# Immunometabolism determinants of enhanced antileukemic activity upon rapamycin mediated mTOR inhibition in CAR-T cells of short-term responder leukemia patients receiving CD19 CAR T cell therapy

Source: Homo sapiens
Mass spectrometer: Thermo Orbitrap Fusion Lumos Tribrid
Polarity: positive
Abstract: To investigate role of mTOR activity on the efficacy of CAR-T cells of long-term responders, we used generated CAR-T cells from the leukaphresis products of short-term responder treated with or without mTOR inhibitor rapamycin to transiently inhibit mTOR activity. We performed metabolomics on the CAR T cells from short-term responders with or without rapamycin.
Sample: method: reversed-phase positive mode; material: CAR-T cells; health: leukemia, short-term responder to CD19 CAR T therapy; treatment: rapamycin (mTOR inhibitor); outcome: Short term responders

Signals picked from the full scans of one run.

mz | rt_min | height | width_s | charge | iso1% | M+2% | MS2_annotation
385.1833 | 16.68 | 4.7e6 | 38 | 1 | 21 | - |
369.1884 | 16.68 | 4.5e6 | 43 | 1 | 20 | - |
351.1780 | 16.68 | 2.7e6 | 42 | - | - | - | C17H28NaO6+
367.1727 | 16.68 | 2.7e6 | 39 | - | - | - |
499.2513 | 16.68 | 2.2e6 | 38 | 1 | 25 | - |
353.1939 | 16.68 | 2.0e6 | 29 | - | - | - |
329.1572 | 16.69 | 1.2e7 | 38 | 1 | 15 | - |
311.1468 | 16.69 | 5.1e6 | 35 | - | - | - |
323.1467 | 16.69 | 3.2e6 | 36 | - | - | - |
383.2043 | 16.69 | 2.5e6 | 38 | - | - | - |
1074.3030 | 16.69 | 2.4e6 | 23 | 1 | 65 | - |
269.1368 | 16.69 | 2.4e6 | 31 | - | - | - |
1072.3049 | 16.70 | 2.3e6 | 21 | - | - | - |
123.0804 | 16.71 | 1.2e7 | 4 | - | - | - | C8H11O+
343.1729 | 16.71 | 3.1e6 | 30 | - | - | - |
353.1571 | 16.71 | 2.2e6 | 29 | - | - | - |
461.2358 | 16.71 | 2.1e6 | 38 | - | - | - |
295.1521 | 16.72 | 3.6e6 | 41 | - | - | - |
501.2670 | 16.72 | 2.2e6 | 39 | 1 | 38 | - |
457.2410 | 16.72 | 2.1e6 | 36 | - | - | - |
337.1624 | 16.72 | 2.0e6 | 39 | - | - | - |
345.1519 | 16.72 | 1.9e6 | 25 | - | - | - |
393.2977 | 16.73 | 3.9e6 | 6 | 1 | 30 | - |
387.1990 | 16.73 | 3.6e6 | 41 | - | - | - |
459.2200 | 16.73 | 2.9e6 | 38 | 1 | 22 | - |
1073.3058 | 16.73 | 2.5e6 | 23 | - | - | - |
443.2252 | 16.74 | 4.0e6 | 38 | - | - | - |
403.1939 | 16.74 | 3.4e6 | 38 | - | - | - |
381.1884 | 16.74 | 3.1e6 | 38 | - | - | - |
427.2304 | 16.74 | 2.8e6 | 39 | 1 | 25 | - |
483.2565 | 16.74 | 2.5e6 | 38 | - | - | - |
355.1729 | 16.74 | 2.4e6 | 37 | - | - | - |
309.1311 | 16.74 | 2.0e6 | 31 | - | - | - |
327.1786 | 16.74 | 2.0e6 | 33 | - | - | - |
411.1992 | 16.74 | 1.9e6 | 29 | - | - | - |
517.2617 | 16.74 | 1.9e6 | 38 | 1 | 31 | - |
415.1940 | 16.75 | 2.5e6 | 36 | - | - | - |
327.1416 | 16.75 | 2.3e6 | 29 | - | - | - |
123.0804 | 16.78 | 1.2e7 | 6 | - | - | - | C8H11O+
341.1571 | 16.78 | 4.6e6 | 40 | 1 | 18 | - |
399.1990 | 16.78 | 3.4e6 | 29 | - | - | - |
226.9517 | 16.78 | 2.2e6 | 15 | - | - | - |
808.5823 | 16.78 | 2.1e6 | 15 | 1 | 70 | - |
473.2355 | 16.78 | 2.0e6 | 26 | - | - | - |
341.1951 | 16.78 | 1.9e6 | 41 | - | - | - |
779.2304 | 16.81 | 4.6e6 | 16 | - | - | - |
138.0913 | 16.82 | 3.3e7 | 23 | 1 | 9 | - | C8H12NO+
111.0202 | 16.82 | 5.1e6 | 5 | - | - | - |
345.1309 | 16.82 | 2.0e6 | 18 | - | - | - |
123.0998 | 16.84 | 5.0e6 | 6 | - | - | - |
786.6000 | 16.86 | 8.3e6 | 35 | 1 | 50 | 16 | C44H85NO8P+
776.2319 | 16.87 | 1.7e7 | 15 | 1 | 72 | 57 |
112.0179 | 16.87 | 7.4e6 | 3 | - | - | - |
760.5841 | 16.87 | 1.9e6 | 30 | - | - | - | C42H82NO8P [M+H]+
152.0706 | 16.88 | 1.1e7 | 17 | 1 | 10 | - | C8H10NO2+
100.5099 | 16.88 | 7.2e6 | 3 | - | - | - |
118.0862 | 16.88 | 3.8e6 | 9 | - | - | - |
780.2289 | 16.88 | 2.6e6 | 13 | - | - | - |
139.9879 | 16.92 | 2.3e7 | 11 | 1 | 4 | 40 |
184.9856 | 16.92 | 1.7e7 | 10 | 1 | 6 | 43 |
291.8899 | 16.92 | 2.9e6 | 6 | - | - | - |
125.9861 | 16.93 | 3.5e6 | 2 | - | - | - |
151.0353 | 16.93 | 2.9e6 | 7 | - | - | - |
123.0403 | 16.93 | 2.0e6 | 9 | - | - | - |
143.9589 | 16.93 | 1.9e6 | 10 | - | - | - |
207.0175 | 16.93 | 1.9e6 | 12 | - | - | - |
100.0139 | 16.93 | 1.9e6 | 12 | - | - | - |
111.0202 | 16.94 | 3.9e7 | 11 | - | - | - |
112.0179 | 16.94 | 1.6e7 | 10 | - | - | - |
100.5099 | 16.94 | 1.1e7 | 7 | - | - | - |
111.5219 | 16.94 | 3.6e6 | 11 | - | - | - |
140.9957 | 16.94 | 3.3e6 | 10 | - | - | - |
102.0338 | 16.96 | 5.9e6 | 4 | - | - | - |
125.9862 | 16.98 | 5.3e6 | 5 | - | - | - |
273.9170 | 16.98 | 2.3e6 | 8 | - | - | - |
167.0128 | 16.99 | 5.8e6 | 10 | - | - | - |
100.5099 | 17.03 | 6.7e6 | 3 | - | - | - |
223.9886 | 17.07 | 1.9e6 | 31 | - | - | - |
125.9862 | 17.11 | 2.4e6 | 16 | - | - | - |
122.0964 | 17.35 | 1.0e7 | 10 | - | - | - |
113.9636 | 17.40 | 1.6e7 | 2 | - | - | - |
154.9902 | 17.40 | 1.1e7 | 2 | - | - | - |
182.9852 | 17.40 | 1.0e7 | 2 | - | - | - |
141.9586 | 17.40 | 8.1e6 | 2 | - | - | - |
110.0200 | 17.40 | 8.1e6 | 2 | - | - | - |
158.9613 | 17.42 | 5.9e6 | 7 | - | - | - |
158.9613 | 17.48 | 7.5e6 | 3 | - | - | - |
113.9636 | 17.48 | 3.1e6 | 3 | - | - | - |
158.9613 | 17.55 | 1.1e7 | 4 | - | - | - |
158.9613 | 17.62 | 1.3e7 | 4 | - | - | - |
111.0202 | 17.64 | 2.8e6 | 21 | - | - | - |
158.9613 | 17.65 | 1.5e7 | 2 | - | - | - |
128.9507 | 17.70 | 2.7e6 | 10 | - | - | - |
158.9614 | 17.75 | 1.8e7 | 6 | - | - | - |
144.9822 | 17.78 | 4.6e6 | 14 | - | - | - |
122.0964 | 17.79 | 5.6e6 | 10 | - | - | - |
158.9613 | 17.83 | 2.0e7 | 4 | - | - | - |
158.9613 | 17.89 | 2.1e7 | 5 | - | - | - |
128.9508 | 17.89 | 3.1e6 | 13 | - | - | - |
158.9613 | 18.04 | 2.3e7 | 9 | - | - | - |
144.9822 | 18.04 | 3.4e6 | 5 | - | - | - |
128.9508 | 18.06 | 3.2e6 | 10 | - | - | - |
113.9637 | 18.07 | 4.8e6 | 36 | - | - | - |
158.9613 | 18.10 | 2.4e7 | 2 | - | - | - |
144.9822 | 18.11 | 4.3e6 | 5 | - | - | - |
122.0964 | 18.18 | 3.7e6 | 26 | - | - | - |
144.9822 | 18.18 | 3.5e6 | 4 | - | - | - |
154.9903 | 18.19 | 2.9e6 | 14 | - | - | - |
144.9822 | 18.23 | 3.9e6 | 8 | - | - | - |
158.9613 | 18.27 | 2.7e7 | 12 | - | - | - |
128.9508 | 18.27 | 3.8e6 | 16 | - | - | - |
158.9613 | 18.33 | 2.7e7 | 8 | - | - | - |
169.9773 | 18.33 | 5.3e6 | 103 | - | - | - |
199.9879 | 18.33 | 3.2e6 | 105 | - | - | - |
137.9875 | 18.33 | 2.4e6 | 39 | - | - | - |
130.9664 | 18.33 | 2.1e6 | 19 | - | - | - |
128.9508 | 18.37 | 3.6e6 | 3 | - | - | - |
144.9822 | 18.38 | 4.1e6 | 3 | - | - | - |
128.9508 | 18.45 | 3.8e6 | 40 | - | - | - |
144.9822 | 18.46 | 3.7e6 | 39 | - | - | - |
137.9875 | 18.46 | 2.2e6 | 25 | - | - | - |
130.9664 | 18.46 | 1.9e6 | 5 | - | - | - |
158.9613 | 18.47 | 2.6e7 | 2 | - | - | - |
158.9614 | 18.55 | 2.6e7 | 14 | - | - | - |
122.0964 | 18.61 | 2.5e6 | 3 | - | - | - |
122.0964 | 18.65 | 2.4e6 | 8 | - | - | - |
130.9664 | 18.65 | 2.1e6 | 19 | - | - | - |
158.9614 | 18.74 | 2.3e7 | 6 | - | - | - |
158.9614 | 18.93 | 2.1e7 | 5 | - | - | - |
139.9822 | 18.96 | 2.3e6 | 17 | - | - | - |
158.9614 | 19.01 | 2.1e7 | 14 | - | - | - |
128.9508 | 19.09 | 2.8e6 | 36 | - | - | - |
139.9822 | 19.14 | 2.7e6 | 11 | - | - | - |
139.9822 | 19.25 | 2.7e6 | 5 | - | - | - |
144.9822 | 19.26 | 3.1e6 | 15 | - | - | - |
158.9614 | 19.27 | 1.9e7 | 9 | - | - | - |
139.9822 | 19.28 | 2.8e6 | 2 | - | - | - |
158.9614 | 19.44 | 1.8e7 | 5 | - | - | - |
139.9822 | 19.44 | 3.1e6 | 12 | - | - | - |
158.9614 | 19.51 | 1.7e7 | 7 | - | - | - |
141.9586 | 19.55 | 2.5e6 | 70 | - | - | - |
158.9614 | 19.61 | 1.6e7 | 4 | - | - | - |
139.9822 | 19.65 | 3.2e6 | 10 | - | - | - |
158.9613 | 19.84 | 1.5e7 | 7 | - | - | - |
